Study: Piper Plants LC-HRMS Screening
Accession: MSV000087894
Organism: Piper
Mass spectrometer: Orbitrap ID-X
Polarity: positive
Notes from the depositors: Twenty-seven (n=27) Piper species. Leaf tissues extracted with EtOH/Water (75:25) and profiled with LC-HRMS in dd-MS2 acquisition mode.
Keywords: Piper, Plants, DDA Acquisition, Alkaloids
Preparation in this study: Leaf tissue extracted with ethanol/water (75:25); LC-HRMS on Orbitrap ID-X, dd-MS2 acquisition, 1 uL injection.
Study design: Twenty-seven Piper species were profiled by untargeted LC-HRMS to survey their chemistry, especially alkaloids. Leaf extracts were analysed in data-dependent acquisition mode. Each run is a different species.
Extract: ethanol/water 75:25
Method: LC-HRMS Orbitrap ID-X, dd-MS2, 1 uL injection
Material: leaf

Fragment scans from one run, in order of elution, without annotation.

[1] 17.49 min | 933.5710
{"mz": [459.2188,460.2249,492.2517,505.2254,519.2394,520.2452,531.2399,532.2435,533.2548,547.2343,549.2446,560.2398,575.2295,577.2427,591.2601,592.2686,594.1693,595.1769,597.2366,607.2557,608.2642,870.5647],
 "relInt": [33,17,18,12,60,24,62,9,35,11,14,10,15,11,37,100,36,14,9,13,9,17]}

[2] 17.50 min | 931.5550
{"mz": [311.2947,501.2328,503.2472,519.2368,520.1315,531.2382,537.2516,546.2272,547.2341,549.2480,563.2318,565.2460,575.2313,579.2631,593.2429,595.2562,597.2726,606.2462,607.2554,621.2651,625.2660,652.1792],
 "relInt": [33,19,18,40,23,34,32,19,95,19,37,95,46,28,66,38,52,28,100,22,69,23]}

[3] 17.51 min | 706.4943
{"mz": [115.9576,116.9682,283.2678,333.8426,439.2140,495.2776,525.0355,551.3412],
 "relInt": [4,4,4,4,27,100,4,41]}

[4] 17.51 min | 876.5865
{"mz": [99.1204,151.9082,155.1417,199.8433,230.0696,461.2256,534.2551,535.2612,536.2644,537.2647,538.2723,594.2786,595.2794,596.2835,597.2871,598.2913],
 "relInt": [4,5,5,6,6,9,14,40,44,35,16,15,56,96,100,33]}

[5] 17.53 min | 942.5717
{"mz": [459.2175,460.2252,475.2122,492.2512,505.2228,519.2377,520.2462,531.2384,533.2527,535.2337,547.2334,549.2480,560.2401,575.2288,579.2255,591.2583,592.2676,607.2547,608.2629,857.5211,870.5649,886.5580],
 "relInt": [32,17,18,15,10,57,22,63,38,23,25,14,11,18,40,37,100,24,77,15,18,9]}

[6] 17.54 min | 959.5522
{"mz": [501.2285,519.2355,520.2296,529.2251,531.2360,546.2262,547.2323,564.2305,565.2437,575.2264,579.2559,593.2393,606.2482,607.2527,608.2607,621.2322,623.2502,624.2538,625.2650,635.2458,653.2581,681.2561],
 "relInt": [8,19,6,7,15,10,100,6,20,23,9,46,7,75,8,16,10,9,10,8,19,9]}

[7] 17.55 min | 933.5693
{"mz": [459.2185,460.2258,492.2529,505.2238,519.2389,520.2460,531.2384,533.2540,547.2330,548.2629,549.2440,575.2283,591.2558,592.2676,594.1674,595.1743,597.2364,607.2532,608.2568,623.2517,625.1519,870.5618],
 "relInt": [29,15,15,10,55,26,61,44,15,9,12,13,31,100,38,17,10,12,12,15,10,21]}

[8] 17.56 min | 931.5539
{"mz": [253.1324,311.2943,518.2305,519.2386,520.1329,531.2374,534.2294,537.2460,547.2335,563.2322,565.2446,575.2285,578.2522,579.2563,593.2436,595.2549,597.2716,606.2478,607.2543,625.2656,652.1866,653.1789],
 "relInt": [21,17,21,50,21,30,20,47,97,40,76,56,23,19,78,26,74,42,100,85,21,21]}

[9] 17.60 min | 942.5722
{"mz": [459.2187,460.2266,475.2142,492.2521,505.2248,519.2389,520.2474,531.2396,533.2535,535.2350,547.2350,549.2484,560.2407,575.2297,579.2260,591.2596,592.2683,593.2452,607.2557,608.2639,857.5216,870.5654],
 "relInt": [30,17,14,15,11,56,21,65,36,23,25,12,9,17,44,36,100,10,28,80,11,22]}

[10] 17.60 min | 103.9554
{"mz": [58.0649,59.0726,60.0805,62.9287],
 "relInt": [19,6,100,28]}

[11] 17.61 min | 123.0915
{"mz": [53.0385,54.0418,55.0541,65.0384,67.0414,67.0540,79.0540,80.0491,80.0573,81.0696,82.0649,95.0493,95.0850,96.0807,106.0651,107.0679,108.0679,108.0763,123.0914],
 "relInt": [2,1,4,2,5,3,5,2,7,2,31,1,1,1,1,1,2,3,100]}

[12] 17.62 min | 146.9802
{"mz": [64.9270,79.0540,95.0488,105.9535,106.0648,123.9641,132.0679,146.9802],
 "relInt": [100,4,1,13,1,6,1,1]}

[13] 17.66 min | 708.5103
{"mz": [89.0615,133.0878,383.1495,439.1394,439.2136,495.1520,495.1895,495.2772,551.2361,551.3409,607.4064],
 "relInt": [2,1,4,1,24,3,5,100,2,37,6]}

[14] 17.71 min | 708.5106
{"mz": [89.0607,327.0810,383.1471,439.2104,495.1470,495.1884,495.2733,551.3371,607.3997],
 "relInt": [2,1,5,26,2,3,100,39,7]}

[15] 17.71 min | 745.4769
{"mz": [83.0865,93.0706,95.0867,107.0862,109.1014,121.1024,133.1031,135.1184,148.9994,389.6531,418.3629,448.0292,467.2578,551.6168,574.4994,597.4914,619.4794],
 "relInt": [5,10,23,8,8,8,4,6,100,4,4,4,4,4,10,7,9]}

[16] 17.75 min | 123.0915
{"mz": [53.0387,54.0420,55.0544,65.0387,67.0418,67.0544,79.0544,80.0498,80.0578,81.0701,82.0654,95.0492,95.0857,96.0812,106.0650,107.0690,108.0684,108.0768,123.0921],
 "relInt": [2,1,4,2,6,2,5,3,9,3,32,1,1,1,1,1,2,2,100]}

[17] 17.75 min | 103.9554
{"mz": [58.0649,59.0729,60.0805,62.9288],
 "relInt": [21,7,100,34]}

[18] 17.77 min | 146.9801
{"mz": [64.9270,77.0382,79.0539,95.0489,105.9535,106.0649,123.9641,132.0682],
 "relInt": [100,1,4,1,13,1,7,1]}

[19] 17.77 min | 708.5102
{"mz": [89.0607,327.0829,383.1468,439.2105,495.1466,495.1890,495.2735,551.3373,607.4006],
 "relInt": [1,1,5,27,2,3,100,40,8]}

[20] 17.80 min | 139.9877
{"mz": [55.0178,55.0541,57.0697,57.9348,59.9300,60.0443,69.0695,77.9409,83.0852,100.1119,100.9566,108.9128,118.9671],
 "relInt": [2,26,4,2,100,2,2,1,4,2,19,1,10]}

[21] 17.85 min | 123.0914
{"mz": [53.0384,54.0419,55.0541,65.0384,67.0414,67.0540,79.0540,80.0491,80.0573,81.0572,81.0696,82.0649,96.0809,106.0651,107.0679,108.0679,108.0761,123.0914],
 "relInt": [2,1,5,2,5,3,5,2,9,1,3,34,1,1,1,2,3,100]}

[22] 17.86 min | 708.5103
{"mz": [327.0833,383.1468,439.2103,495.1019,495.1473,495.1878,495.2731,496.2775,497.2805,551.1857,551.3369,607.4000],
 "relInt": [1,5,26,1,2,3,100,1,1,1,40,7]}

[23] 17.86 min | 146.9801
{"mz": [64.9270,79.0539,95.0488,105.9535,106.0649,123.9641,132.0679],
 "relInt": [100,4,1,12,1,7,2]}

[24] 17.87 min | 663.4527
{"mz": [327.0778,383.1405,439.2030,495.2652,551.3274,607.3897],
 "relInt": [4,13,50,100,14,1]}

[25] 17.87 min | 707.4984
{"mz": [383.1469,384.1506,439.2106,440.2140,495.1470,495.1884,495.2733,496.1479,496.1875,496.2771,551.3373,552.3408,607.4022,608.4039],
 "relInt": [4,4,17,22,1,2,52,2,3,100,13,39,1,7]}

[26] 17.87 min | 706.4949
{"mz": [383.1474,439.2110,495.1018,495.1489,495.1882,495.2740,551.3380,607.4012],
 "relInt": [5,27,1,3,4,100,34,5]}

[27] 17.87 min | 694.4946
{"mz": [89.0588,133.0847,383.1396,439.2022,495.2647,551.3270,607.3902],
 "relInt": [2,1,5,25,100,35,6]}

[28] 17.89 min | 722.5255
{"mz": [89.0607,95.0867,109.1026,121.1020,133.0880,148.9995,185.9480,439.2105,495.2739,511.2643,551.3374,607.3935],
 "relInt": [16,7,5,6,6,35,4,21,100,10,39,9]}

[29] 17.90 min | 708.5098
{"mz": [327.0832,383.1470,439.2106,495.0994,495.1475,495.1882,495.2735,496.2772,497.2828,551.2329,551.3373,607.4008],
 "relInt": [1,6,25,1,2,3,100,2,2,1,40,7]}

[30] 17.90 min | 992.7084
{"mz": [327.0803,383.1435,439.2065,495.2697,551.3328,607.3960],
 "relInt": [2,4,26,100,36,5]}

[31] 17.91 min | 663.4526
{"mz": [327.0776,383.1401,439.2026,495.2648,551.3270],
 "relInt": [4,14,55,100,14]}

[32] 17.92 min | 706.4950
{"mz": [327.0834,383.1472,439.2106,495.1016,495.1484,495.1879,495.2736,551.2328,551.3376,607.3999],
 "relInt": [1,5,28,1,2,3,100,1,37,6]}

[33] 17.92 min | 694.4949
{"mz": [89.0592,133.0854,383.1406,439.2032,495.2656,551.3278,607.3907],
 "relInt": [2,1,6,25,100,39,7]}

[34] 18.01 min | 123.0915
{"mz": [53.0384,54.0418,55.0541,65.0384,66.0416,67.0414,67.0540,79.0539,80.0491,80.0573,81.0696,82.0648,95.0490,96.0525,96.0806,106.0651,107.0682,108.0679,108.0760,123.0913],
 "relInt": [2,1,4,2,1,6,2,4,2,9,2,32,1,1,1,1,1,1,2,100]}

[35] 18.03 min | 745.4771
{"mz": [83.0611,83.0860,93.0707,95.0867,107.0862,109.1021,119.0867,121.1022,123.1186,124.9599,135.1188,148.9995,183.0451,266.1645,465.2446,467.2572,574.4926,597.4930,619.4755],
 "relInt": [10,5,8,19,8,6,4,8,7,4,5,100,5,4,8,6,5,11,10]}

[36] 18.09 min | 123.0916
{"mz": [53.0385,54.0336,54.0418,55.0541,65.0384,67.0414,67.0540,79.0540,80.0492,80.0573,81.0569,81.0695,82.0649,96.0807,106.0651,107.0607,107.0676,108.0680,108.0761,123.0914],
 "relInt": [2,1,1,4,2,6,3,6,2,9,1,2,32,1,1,1,1,2,4,100]}

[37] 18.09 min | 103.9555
{"mz": [58.0649,60.0806,62.9288,76.9831],
 "relInt": [20,100,27,5]}

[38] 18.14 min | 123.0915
{"mz": [53.0388,54.0421,55.0544,65.0387,67.0419,67.0544,79.0545,80.0497,80.0578,81.0573,81.0702,82.0654,95.0495,96.0527,106.0654,107.0684,108.0687,108.0768,123.0922],
 "relInt": [2,1,5,2,6,3,5,3,8,1,3,35,1,1,1,1,2,3,100]}

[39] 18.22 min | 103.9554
{"mz": [58.0653,59.0732,60.0810,62.9292],
 "relInt": [15,5,82,100]}

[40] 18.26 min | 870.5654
{"mz": [459.2173,460.2255,461.2335,491.2443,492.2511,503.2434,505.2227,516.2508,517.2235,519.2382,520.2461,531.2382,532.2457,533.2538,548.2775,549.2469,559.2321,560.2408,577.2437,591.2597,592.2672,870.5647],
 "relInt": [55,24,6,6,21,7,10,7,4,65,16,76,12,70,6,3,5,12,9,40,100,6]}

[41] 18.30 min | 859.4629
{"mz": [116.9923,186.9973,198.9642,230.2716,240.9760,268.9690,286.9815,301.2115,323.1959,324.9962,327.0120,405.2606,427.2443,449.2276,499.2612,501.2803,581.2363,603.2201,683.4881,705.4669,755.5095,859.4595],
 "relInt": [3,2,14,2,4,9,3,14,16,2,15,3,5,3,2,3,92,100,5,5,2,51]}

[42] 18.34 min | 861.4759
{"mz": [198.9636,244.3033,270.9856,286.9819,288.9948,301.2109,323.1952,325.2103,327.0119,329.0274,329.0725,481.3108,503.2966,581.2362,582.2404,583.2513,605.2356,605.3507,861.4753],
 "relInt": [3,1,14,2,2,8,8,2,2,19,1,2,2,8,2,85,100,1,61]}

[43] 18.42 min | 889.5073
{"mz": [486.2345,504.2476,505.2499,516.2481,517.2494,531.2390,532.2427,533.2455,549.2456,550.2512,551.2568,559.2336,560.2376,561.2408,591.2601,592.2638,593.2666,605.2366,609.2667,610.2714,611.2808,889.5073],
 "relInt": [16,24,16,26,17,38,100,86,35,48,28,23,55,52,26,76,74,46,27,38,64,33]}

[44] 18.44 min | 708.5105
{"mz": [327.0832,383.1471,439.2107,495.1488,495.1880,495.2736,551.3374,607.4006,708.5015],
 "relInt": [1,4,25,2,3,100,38,7,1]}

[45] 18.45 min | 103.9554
{"mz": [58.0649,59.0728,60.0806,62.9288],
 "relInt": [7,1,37,100]}

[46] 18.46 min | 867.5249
{"mz": [95.0850,109.1007,115.0360,149.0205,184.0727,212.9826,230.9933,249.0034,301.2122,323.0390,335.2575,341.0495,341.3044,357.2393,363.2861,375.2503,381.2975,503.2959,509.3442,641.5114,683.5210,769.5586],
 "relInt": [2,1,2,1,1,2,4,5,4,1,8,4,9,8,2,21,29,1,2,100,3,1]}

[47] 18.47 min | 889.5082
{"mz": [170.9949,313.2746,372.9793,504.2465,505.2533,516.2478,517.2516,531.2388,532.2422,533.2457,550.2512,551.2537,559.2330,560.2379,561.2410,591.2609,592.2639,593.2664,605.2354,609.2709,610.2701,611.2788],
 "relInt": [21,33,17,29,17,27,26,45,100,100,41,21,18,69,59,23,83,83,17,18,39,42]}

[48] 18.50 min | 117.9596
{"mz": [55.0542,56.0493,58.0649,59.0728,59.9300,76.9327,94.9433,95.0489,115.9639],
 "relInt": [1,1,100,65,4,7,3,2,1]}

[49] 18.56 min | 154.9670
{"mz": [72.9374,90.9483,113.9644],
 "relInt": [100,35,11]}

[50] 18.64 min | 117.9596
{"mz": [58.0650,59.0728,59.9301,72.9369,76.9328,94.9434],
 "relInt": [100,60,4,1,9,3]}

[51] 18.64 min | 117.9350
{"mz": [55.9343,58.0650,59.0728,59.9301,70.0647,72.9370,76.9328,94.9433,95.0490],
 "relInt": [1,100,62,6,1,2,11,5,1]}

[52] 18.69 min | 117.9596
{"mz": [58.0649,59.0728,59.9301,72.9369,76.9327,94.9433],
 "relInt": [100,63,6,1,14,6]}

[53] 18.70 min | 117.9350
{"mz": [55.9345,57.9349,58.0653,59.0731,59.9304,72.9373,76.9332,94.9439],
 "relInt": [1,1,100,64,8,2,16,6]}

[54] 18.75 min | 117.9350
{"mz": [55.9342,57.9346,58.0649,59.0728,59.9301,71.9289,72.9369,76.9327,90.9475,94.9433],
 "relInt": [1,2,100,61,9,1,2,20,1,8]}

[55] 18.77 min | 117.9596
{"mz": [55.9342,57.9346,58.0649,59.0728,59.9301,72.9369,76.9327,94.9433],
 "relInt": [1,2,100,62,9,2,18,8]}

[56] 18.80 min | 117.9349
{"mz": [55.9342,57.9346,58.0649,59.0727,59.9300,71.9291,72.9368,75.9450,76.9327,90.9475,94.9433,95.0488],
 "relInt": [2,2,100,64,11,1,2,1,23,1,10,1]}

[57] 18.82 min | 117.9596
{"mz": [55.9342,57.9346,58.0649,59.0727,59.9300,71.9290,72.9369,76.9327,90.9475,94.9432],
 "relInt": [1,2,100,61,11,1,2,20,1,10]}

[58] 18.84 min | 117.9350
{"mz": [55.9341,57.9346,58.0649,59.0727,59.9300,72.9368,75.9450,76.9327,94.9433],
 "relInt": [1,3,100,61,11,2,1,21,9]}

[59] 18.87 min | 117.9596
{"mz": [55.9343,57.9347,58.0650,59.0728,59.9301,72.9370,75.9452,76.9329,90.9476,94.9435],
 "relInt": [1,3,100,61,11,3,1,21,1,9]}

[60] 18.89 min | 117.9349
{"mz": [55.9342,57.9347,58.0650,59.0728,59.9301,72.9369,75.9453,76.9328,94.9434],
 "relInt": [1,3,100,62,10,2,1,23,11]}

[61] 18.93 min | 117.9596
{"mz": [55.9343,57.9347,58.0650,59.0728,59.9301,72.9369,75.9452,76.9328,94.9434],
 "relInt": [1,2,100,65,10,2,1,21,9]}

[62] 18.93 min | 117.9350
{"mz": [55.9343,57.9347,58.0649,59.0728,59.9300,72.9369,75.9451,76.9327,90.9475,94.9434],
 "relInt": [1,3,100,61,11,3,2,22,1,10]}

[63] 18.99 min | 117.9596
{"mz": [55.9342,57.9346,58.0649,59.0727,59.9300,72.9369,75.9451,76.9327,94.9433],
 "relInt": [1,3,100,64,9,2,2,21,9]}
